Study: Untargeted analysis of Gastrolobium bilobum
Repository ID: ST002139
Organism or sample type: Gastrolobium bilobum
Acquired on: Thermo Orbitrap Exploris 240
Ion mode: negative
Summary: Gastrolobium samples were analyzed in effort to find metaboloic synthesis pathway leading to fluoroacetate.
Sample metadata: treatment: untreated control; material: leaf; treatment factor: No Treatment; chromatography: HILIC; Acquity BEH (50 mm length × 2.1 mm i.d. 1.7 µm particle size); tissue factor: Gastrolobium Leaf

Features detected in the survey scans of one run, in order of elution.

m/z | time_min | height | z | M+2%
273.1708 | 0.25 | 3.1e5 | - | -
240.1606 | 0.25 | 2.2e5 | - | -
168.9635 | 0.25 | 1.8e5 | - | -
272.9988 | 0.25 | 1.5e5 | - | -
213.9639 | 0.25 | 1.3e5 | - | -
293.1396 | 0.25 | 1.2e5 | - | -
271.0010 | 0.25 | 1.2e5 | - | -
259.8161 | 0.25 | 1.1e5 | - | -
457.2056 | 0.25 | 8.9e4 | - | -
365.1944 | 0.25 | 7.9e4 | - | -
329.1971 | 0.25 | 5.8e5 | 1 | -
406.2082 | 0.25 | 3.7e5 | 1 | -
251.0158 | 0.25 | 2.7e5 | - | -
399.2390 | 0.25 | 2.0e5 | - | -
283.1105 | 0.25 | 1.9e5 | - | -
239.1289 | 0.25 | 1.4e5 | - | -
289.1657 | 0.25 | 8.2e4 | - | -
199.0612 | 0.25 | 7.9e4 | - | -
226.1455 | 0.25 | 6.3e4 | - | -
184.9843 | 0.25 | 4.9e4 | - | -
214.1449 | 0.25 | 6.0e5 | - | -
256.1126 | 0.25 | 4.5e5 | - | -
177.0194 | 0.25 | 4.5e5 | - | -
189.0768 | 0.25 | 4.1e5 | - | -
392.2292 | 0.25 | 3.1e5 | - | -
163.0401 | 0.25 | 2.1e5 | - | -
301.1656 | 0.25 | 1.7e5 | - | -
348.0573 | 0.25 | 1.3e5 | - | -
285.1342 | 0.25 | 1.3e5 | - | -
207.1389 | 0.25 | 1.3e5 | - | -
234.1096 | 0.25 | 1.1e5 | - | -
281.1417 | 0.25 | 1.1e5 | - | -
68.9958 | 0.25 | 1.1e5 | - | -
353.1605 | 0.25 | 1.1e5 | - | -
364.1611 | 0.25 | 1.0e5 | - | -
68.0016 | 0.25 | 9.6e4 | - | -
357.1921 | 0.25 | 7.5e4 | - | -
385.1869 | 0.25 | 7.2e4 | - | -
267.1238 | 0.25 | 7.1e4 | - | -
288.1090 | 0.26 | 4.1e5 | - | -
271.0824 | 0.26 | 3.6e5 | - | -
307.0592 | 0.26 | 3.6e5 | - | -
272.0754 | 0.26 | 2.3e5 | - | -
371.1711 | 0.26 | 2.2e5 | - | -
275.1501 | 0.26 | 2.2e5 | - | -
315.1813 | 0.26 | 1.8e5 | - | -
270.0202 | 0.26 | 1.8e5 | - | -
339.1448 | 0.26 | 1.5e5 | - | -
281.0734 | 0.26 | 1.5e5 | - | -
328.0257 | 0.26 | 1.4e5 | - | -
271.1550 | 0.26 | 1.3e5 | - | -
283.1551 | 0.26 | 1.1e5 | - | -
261.0898 | 0.26 | 1.1e5 | - | -
279.1602 | 0.26 | 1.0e5 | - | -
278.9905 | 0.26 | 5.3e4 | - | -
397.1846 | 0.26 | 5.7e5 | - | -
308.0922 | 0.26 | 5.2e5 | 1 | -
325.1293 | 0.26 | 5.0e5 | - | -
429.1219 | 0.26 | 4.1e5 | - | -
179.0350 | 0.26 | 3.8e5 | - | -
433.2014 | 0.26 | 3.5e5 | - | -
277.1844 | 0.26 | 2.6e5 | - | -
143.1078 | 0.26 | 2.4e5 | - | -
257.1396 | 0.26 | 2.4e5 | - | -
291.1999 | 0.26 | 2.4e5 | - | -
276.9936 | 0.26 | 2.2e5 | - | -
223.0742 | 0.26 | 2.1e5 | - | -
241.1446 | 0.26 | 1.9e5 | - | -
301.2022 | 0.26 | 1.8e5 | - | -
413.2181 | 0.26 | 1.8e5 | - | -
361.1142 | 0.26 | 1.7e5 | - | -
125.0972 | 0.26 | 1.6e5 | - | -
304.0126 | 0.26 | 1.4e5 | - | -
273.1345 | 0.26 | 8.8e4 | - | -
309.0561 | 0.26 | 7.9e4 | - | -
307.1585 | 0.26 | 6.4e4 | - | -
319.2313 | 0.26 | 5.6e4 | - | -
257.1031 | 0.26 | 5.4e4 | - | -
237.9938 | 0.26 | 3.1e5 | - | -
117.0193 | 0.26 | 2.9e5 | - | -
243.1238 | 0.26 | 2.7e5 | - | -
213.1133 | 0.26 | 1.8e5 | - | -
165.0192 | 0.26 | 1.8e5 | - | -
99.0088 | 0.26 | 1.6e5 | - | -
261.1344 | 0.26 | 1.4e5 | - | -
265.0565 | 0.26 | 1.3e5 | - | -
351.0873 | 0.26 | 1.3e5 | - | -
169.0143 | 0.26 | 1.2e5 | - | -
213.0769 | 0.26 | 1.1e5 | - | -
231.1602 | 0.26 | 8.9e4 | - | -
359.2078 | 0.26 | 7.2e4 | - | -
315.2178 | 0.26 | 6.5e4 | - | -
211.1340 | 0.26 | 6.0e5 | - | -
443.2330 | 0.26 | 5.3e5 | - | -
93.0079 | 0.26 | 4.9e5 | - | -
438.1771 | 0.26 | 4.8e5 | 1 | -
137.0244 | 0.26 | 4.4e5 | - | -
303.0875 | 0.26 | 3.5e5 | - | -
291.1052 | 0.26 | 3.2e5 | - | -
199.0975 | 0.26 | 2.9e5 | - | -
374.1455 | 0.26 | 2.7e5 | - | -
129.0921 | 0.26 | 1.7e5 | - | -
299.1864 | 0.26 | 1.6e5 | - | -
229.1081 | 0.26 | 1.5e5 | - | -
333.0440 | 0.26 | 1.4e5 | - | -
334.1506 | 0.26 | 1.2e5 | - | -
297.0980 | 0.26 | 1.0e5 | - | -
364.0102 | 0.26 | 8.9e4 | - | -
246.0255 | 0.26 | 8.9e4 | - | -
308.0624 | 0.26 | 7.1e4 | - | -
269.1312 | 0.27 | 2.8e5 | - | -
196.0615 | 0.27 | 2.7e5 | - | -
338.1570 | 0.27 | 2.6e5 | - | -
369.1212 | 0.27 | 2.4e5 | - | -
145.0870 | 0.27 | 1.1e5 | - | -
321.1669 | 0.27 | 9.5e4 | - | -
382.1291 | 0.27 | 2.5e5 | - | -
146.9235 | 0.27 | 6.3e4 | - | -
319.0283 | 0.27 | 6.1e5 | - | -
241.0121 | 0.27 | 5.4e5 | - | -
279.0106 | 0.27 | 4.0e5 | - | -
225.0438 | 0.27 | 2.8e5 | - | -
339.0206 | 0.27 | 1.9e5 | - | -
142.9986 | 0.27 | 1.6e5 | - | -
243.0092 | 0.27 | 1.4e5 | - | -
199.0070 | 0.27 | 1.1e5 | - | -
387.1883 | 0.27 | 9.4e4 | - | -
366.8572 | 0.27 | 9.3e4 | - | -
256.0862 | 0.27 | 7.0e4 | - | -
243.8991 | 0.27 | 5.4e5 | - | -
212.8847 | 0.27 | 5.0e5 | - | -
136.8630 | 0.27 | 4.2e5 | - | -
224.9088 | 0.27 | 3.2e5 | - | -
239.9036 | 0.27 | 2.8e5 | - | -
168.8871 | 0.27 | 2.7e5 | - | -
278.0680 | 0.27 | 2.5e5 | - | -
155.8741 | 0.27 | 2.0e5 | - | -
195.9060 | 0.27 | 1.8e5 | - | -
280.1263 | 0.27 | 1.3e5 | - | -
159.8868 | 0.27 | 1.2e5 | - | -
213.9166 | 0.27 | 9.9e4 | - | -
287.0021 | 0.27 | 7.6e4 | - | -
122.8945 | 0.27 | 7.3e4 | - | -
242.8992 | 0.27 | 6.9e4 | - | -
161.8845 | 0.27 | 6.8e4 | - | -
144.9433 | 0.27 | 6.2e4 | - | -
305.0126 | 0.27 | 5.8e4 | - | -
185.8657 | 0.28 | 3.7e5 | - | -
245.8948 | 0.28 | 2.3e5 | - | -
240.9021 | 0.28 | 2.0e5 | - | -
189.9315 | 0.28 | 1.3e5 | - | -
143.8652 | 0.28 | 1.3e5 | - | -
188.8947 | 0.28 | 1.3e5 | - | -
157.8719 | 0.28 | 1.1e5 | - | -
360.1300 | 0.28 | 6.9e4 | - | -
292.8963 | 0.28 | 6.8e4 | - | -
265.8772 | 0.28 | 6.8e4 | - | -
356.0113 | 0.28 | 6.5e4 | - | -
194.9244 | 0.28 | 6.2e4 | - | -
138.8601 | 0.28 | 5.7e4 | - | -
326.0729 | 0.28 | 4.3e5 | - | -
261.0778 | 0.28 | 1.4e5 | - | -
102.9488 | 0.28 | 1.2e5 | - | -
377.0701 | 0.28 | 7.9e4 | - | -
170.8709 | 0.28 | 7.7e4 | - | -
159.8787 | 0.28 | 7.4e4 | - | -
189.8531 | 0.28 | 6.3e4 | - | -
277.0520 | 0.28 | 6.2e4 | - | -
161.8757 | 0.28 | 6.1e4 | - | -
164.8361 | 0.28 | 3.3e5 | - | -
141.8681 | 0.28 | 2.5e5 | - | -
197.8898 | 0.28 | 2.3e5 | - | -
559.3120 | 0.28 | 1.3e5 | - | -
93.0206 | 0.28 | 1.3e5 | - | -
213.8834 | 0.28 | 1.2e5 | - | -
336.8588 | 0.28 | 8.8e4 | - | -
204.0855 | 0.28 | 7.7e4 | - | -
210.8673 | 0.28 | 7.4e4 | - | -
340.8371 | 0.28 | 4.7e4 | - | -
167.9317 | 0.28 | 3.0e5 | - | -
84.9512 | 0.28 | 2.2e5 | - | -
258.9159 | 0.28 | 1.5e5 | - | -
339.8384 | 0.28 | 1.2e5 | - | -
386.8413 | 0.28 | 1.0e5 | - | -
169.9287 | 0.28 | 9.3e4 | - | -
576.3025 | 0.28 | 9.1e4 | - | -
165.0226 | 0.28 | 9.0e4 | - | -
145.9498 | 0.28 | 7.5e4 | - | -
166.8332 | 0.28 | 4.8e4 | - | -
186.8641 | 0.29 | 5.7e4 | - | -
182.8967 | 0.29 | 5.5e4 | - | -
275.9061 | 0.29 | 8.0e4 | - | -
158.8467 | 0.29 | 5.0e4 | - | -
175.9812 | 0.29 | 7.2e4 | - | -
329.1242 | 0.29 | 6.7e4 | - | -
267.1200 | 0.29 | 6.4e4 | - | -
346.1144 | 0.29 | 5.5e4 | - | -
100.9335 | 0.29 | 5.9e5 | - | -
199.9813 | 0.29 | 1.3e5 | - | -
180.8996 | 0.29 | 1.2e5 | - | -
93.0079 | 0.30 | 4.3e5 | - | -
237.0769 | 0.30 | 6.9e4 | - | -
247.9600 | 0.30 | 5.4e4 | - | -
71.0138 | 0.30 | 1.7e5 | - | -
233.9295 | 0.30 | 1.7e5 | - | -
343.2128 | 0.30 | 5.4e4 | - | -
394.0562 | 0.30 | 2.1e5 | - | -
256.0408 | 0.30 | 1.1e5 | - | -
299.9192 | 0.30 | 9.8e4 | - | -
177.9031 | 0.30 | 5.7e4 | - | -
229.9372 | 0.31 | 3.0e5 | - | -
229.9011 | 0.31 | 8.7e4 | - | -
349.8671 | 0.31 | 7.2e4 | - | -
136.8917 | 0.31 | 6.4e4 | - | -
194.9058 | 0.31 | 1.5e5 | - | -
213.8793 | 0.31 | 1.2e5 | - | -
174.9262 | 0.31 | 5.2e4 | - | -
315.8335 | 0.31 | 4.7e4 | - | -
171.9469 | 0.31 | 8.8e4 | - | -
145.9236 | 0.31 | 2.1e5 | - | -
134.8947 | 0.31 | 1.8e5 | - | -
101.9338 | 0.31 | 1.7e5 | - | -
142.9290 | 0.31 | 9.7e4 | - | -
250.0934 | 0.31 | 7.2e4 | - | -
197.9632 | 0.32 | 1.3e5 | - | -
287.0227 | 0.32 | 1.2e5 | - | -
98.9392 | 0.32 | 8.8e4 | - | -
285.9086 | 0.32 | 4.9e4 | - | -
215.8767 | 0.32 | 4.7e4 | - | -
129.9364 | 0.32 | 1.9e5 | - | -
115.9207 | 0.32 | 9.8e4 | - | -
335.8910 | 0.32 | 5.5e4 | - | -
173.9262 | 0.32 | 4.2e5 | - | -
237.0616 | 0.32 | 1.6e5 | - | -
57.9757 | 0.32 | 5.8e4 | - | -
273.8913 | 0.32 | 4.8e4 | - | -
187.9418 | 0.32 | 5.8e5 | - | -
254.0518 | 0.32 | 1.2e5 | - | -
227.0328 | 0.32 | 1.2e5 | - | -
101.9415 | 0.32 | 5.6e4 | - | -
326.9034 | 0.32 | 5.2e4 | - | -
99.9258 | 0.33 | 8.3e4 | - | -
194.9886 | 0.33 | 4.7e4 | - | -
357.0593 | 0.33 | 8.0e4 | - | -
258.9915 | 0.33 | 7.7e4 | - | -
297.1377 | 0.33 | 6.7e4 | - | -
227.0542 | 0.33 | 6.0e4 | - | -
350.0517 | 0.33 | 5.5e4 | - | -
229.0298 | 0.33 | 4.8e4 | - | -
171.0121 | 0.33 | 4.8e4 | - | -
232.9313 | 0.33 | 5.8e5 | 1 | -
117.0557 | 0.33 | 2.3e5 | - | -
325.0485 | 0.33 | 1.4e5 | 1 | 38
118.9242 | 0.33 | 7.5e4 | - | -
119.9470 | 0.33 | 5.9e4 | - | -
339.2001 | 0.33 | 5.1e4 | - | -
352.0675 | 0.33 | 4.2e5 | 1 | -
335.0774 | 0.33 | 3.5e5 | 1 | -
184.0615 | 0.33 | 1.7e5 | - | -
199.9779 | 0.33 | 1.6e5 | - | -
299.0903 | 0.33 | 1.5e5 | 1 | -
244.0439 | 0.33 | 5.4e4 | - | -
388.9968 | 0.33 | 4.9e4 | - | -
117.0557 | 0.34 | 4.1e5 | - | -
164.0353 | 0.34 | 1.2e5 | - | -
216.9807 | 0.34 | 9.0e4 | - | -
188.9419 | 0.34 | 6.7e4 | - | -
326.1093 | 0.34 | 4.6e5 | 1 | -
309.1192 | 0.34 | 3.2e5 | 1 | -
181.0142 | 0.34 | 8.3e4 | - | -
403.0648 | 0.34 | 5.5e4 | - | -
182.9886 | 0.34 | 6.2e5 | - | -
175.0612 | 0.34 | 3.5e5 | - | -
137.0357 | 0.34 | 3.1e5 | 1 | -
311.1687 | 0.34 | 2.3e5 | 1 | -
325.1843 | 0.34 | 1.6e5 | 1 | -
377.1066 | 0.34 | 9.9e4 | - | -
510.0889 | 0.34 | 5.7e4 | - | -
319.0282 | 0.34 | 4.8e4 | - | -
389.1243 | 0.35 | 2.2e5 | 1 | -
297.1531 | 0.35 | 1.1e5 | - | -
452.1201 | 0.35 | 5.9e4 | - | -
157.0506 | 0.35 | 3.6e5 | 1 | -
97.0659 | 0.35 | 6.3e4 | - | -
314.0128 | 0.35 | 5.6e4 | - | -
405.1686 | 0.35 | 1.6e5 | 1 | -
245.0965 | 0.35 | 1.6e5 | - | -
268.0311 | 0.35 | 7.8e4 | - | -
167.0544 | 0.35 | 4.7e4 | - | -
228.9941 | 0.35 | 3.3e5 | 1 | -
308.0921 | 0.35 | 7.5e4 | - | -
249.9423 | 0.35 | 5.6e4 | - | -
102.9568 | 0.35 | 4.7e4 | - | -
447.0933 | 0.36 | 1.5e5 | - | -
483.1848 | 0.36 | 1.1e5 | 1 | -
407.1663 | 0.36 | 6.1e4 | - | -
166.0510 | 0.36 | 4.3e5 | - | -
143.0350 | 0.36 | 5.7e4 | - | -
128.9596 | 0.37 | 1.6e5 | - | -
320.0736 | 0.37 | 2.7e5 | 1 | -
71.0138 | 0.37 | 2.1e5 | - | -
129.9758 | 0.37 | 1.1e5 | - | -
167.8367 | 0.37 | 1.0e5 | - | -
155.8741 | 0.37 | 8.3e4 | - | -
303.0835 | 0.37 | 8.0e4 | - | -
371.0707 | 0.37 | 7.3e4 | - | -
293.0547 | 0.37 | 6.9e4 | - | -
75.0087 | 0.37 | 6.2e4 | - | -
341.8359 | 0.37 | 5.3e4 | - | -
217.0653 | 0.37 | 2.1e5 | - | -
82.9541 | 0.37 | 1.3e5 | - | -
257.0780 | 0.37 | 8.3e4 | - | -
459.2520 | 0.37 | 8.0e4 | - | -
141.8680 | 0.37 | 7.2e4 | - | -
171.8315 | 0.37 | 6.0e4 | - | -
93.0079 | 0.37 | 4.4e5 | - | -
244.9757 | 0.37 | 6.4e4 | - | -
157.8719 | 0.37 | 6.2e4 | - | -
294.0842 | 0.37 | 5.5e4 | - | -
84.9512 | 0.37 | 5.1e4 | - | -
366.1339 | 0.37 | 5.0e4 | - | -
315.8933 | 0.37 | 4.7e4 | - | -
261.0227 | 0.38 | 2.1e5 | - | -
407.1842 | 0.38 | 1.7e5 | 1 | -
230.0282 | 0.38 | 1.0e5 | - | -
293.0877 | 0.38 | 6.5e4 | - | -
185.0036 | 0.38 | 5.6e4 | - | -
193.0354 | 0.38 | 3.7e5 | 1 | -
210.0256 | 0.38 | 3.0e5 | - | -
183.0065 | 0.38 | 1.7e5 | - | -
448.1825 | 0.38 | 6.6e4 | - | -
147.0300 | 0.38 | 6.1e4 | - | -
311.0195 | 0.38 | 5.0e4 | - | -
517.2657 | 0.38 | 4.8e4 | - | -
485.2009 | 0.38 | 1.2e5 | - | -
129.0194 | 0.38 | 1.0e5 | - | -
191.8551 | 0.38 | 2.0e5 | - | -
169.8340 | 0.38 | 1.1e5 | - | -
191.0561 | 0.38 | 5.7e4 | - | -
213.0381 | 0.38 | 5.1e4 | - | -
187.0612 | 0.39 | 7.4e4 | - | -
143.8652 | 0.39 | 5.0e4 | - | -
185.9626 | 0.39 | 4.7e4 | - | -
420.1513 | 0.39 | 1.2e5 | - | -
346.1144 | 0.39 | 6.6e4 | - | -
103.0401 | 0.39 | 6.4e4 | - | -
215.0925 | 0.39 | 6.3e4 | - | -
199.9813 | 0.39 | 5.7e4 | - | -
403.1610 | 0.39 | 5.0e4 | - | -
277.0594 | 0.39 | 1.2e5 | - | -
185.8656 | 0.39 | 1.1e5 | - | -
111.0199 | 0.39 | 7.5e4 | - | -
319.1665 | 0.39 | 6.2e4 | - | -
68.0142 | 0.39 | 5.5e4 | - | -
366.8571 | 0.40 | 1.1e5 | - | -
355.0757 | 0.40 | 8.1e4 | - | -
66.0098 | 0.40 | 7.1e4 | - | -
257.8192 | 0.40 | 6.1e5 | - | -
255.8222 | 0.40 | 5.8e5 | - | -
259.8160 | 0.40 | 2.4e5 | - | -
197.8079 | 0.40 | 2.3e5 | - | -
213.8835 | 0.40 | 2.2e5 | - | -
195.8109 | 0.40 | 1.7e5 | - | -
194.8557 | 0.40 | 1.1e5 | - | -
188.8948 | 0.40 | 8.3e4 | - | -
186.8976 | 0.40 | 2.8e5 | - | -
261.8926 | 0.40 | 1.6e5 | - | -
297.8692 | 0.40 | 1.3e5 | - | -
299.8662 | 0.40 | 1.2e5 | - | -
199.8050 | 0.40 | 1.1e5 | - | -
196.8532 | 0.40 | 1.0e5 | - | -
249.1528 | 0.40 | 8.8e4 | - | -
383.8474 | 0.40 | 7.6e4 | - | -
301.8629 | 0.40 | 5.1e4 | - | -
155.8657 | 0.40 | 5.1e4 | - | -
256.8220 | 0.40 | 4.7e4 | - | -
224.9088 | 0.40 | 5.0e5 | - | -
212.8847 | 0.40 | 3.8e5 | - | -
282.8411 | 0.40 | 2.4e5 | - | -
224.8272 | 0.40 | 2.2e5 | - | -
222.8298 | 0.40 | 2.2e5 | - | -
168.8871 | 0.40 | 1.5e5 | - | -
228.9048 | 0.40 | 7.6e4 | - | -
153.8686 | 0.40 | 6.6e4 | - | -
227.0539 | 0.40 | 6.0e4 | - | -
197.8522 | 0.40 | 5.5e4 | - | -
221.8746 | 0.41 | 4.9e5 | - | -
223.8723 | 0.41 | 3.9e5 | - | -
284.8381 | 0.41 | 1.3e5 | - | -
292.8962 | 0.41 | 1.1e5 | - | -
250.0567 | 0.41 | 5.7e4 | - | -
195.8552 | 0.41 | 5.5e4 | - | -
222.9132 | 0.41 | 5.3e4 | - | -
382.1619 | 0.41 | 1.6e5 | - | -
352.9921 | 0.41 | 5.8e4 | - | -
231.0372 | 0.41 | 1.8e5 | - | -
168.0415 | 0.41 | 1.7e5 | - | -
211.9214 | 0.41 | 8.2e4 | - | -
369.8715 | 0.41 | 5.9e4 | - | -
233.9364 | 0.41 | 5.5e4 | - | -
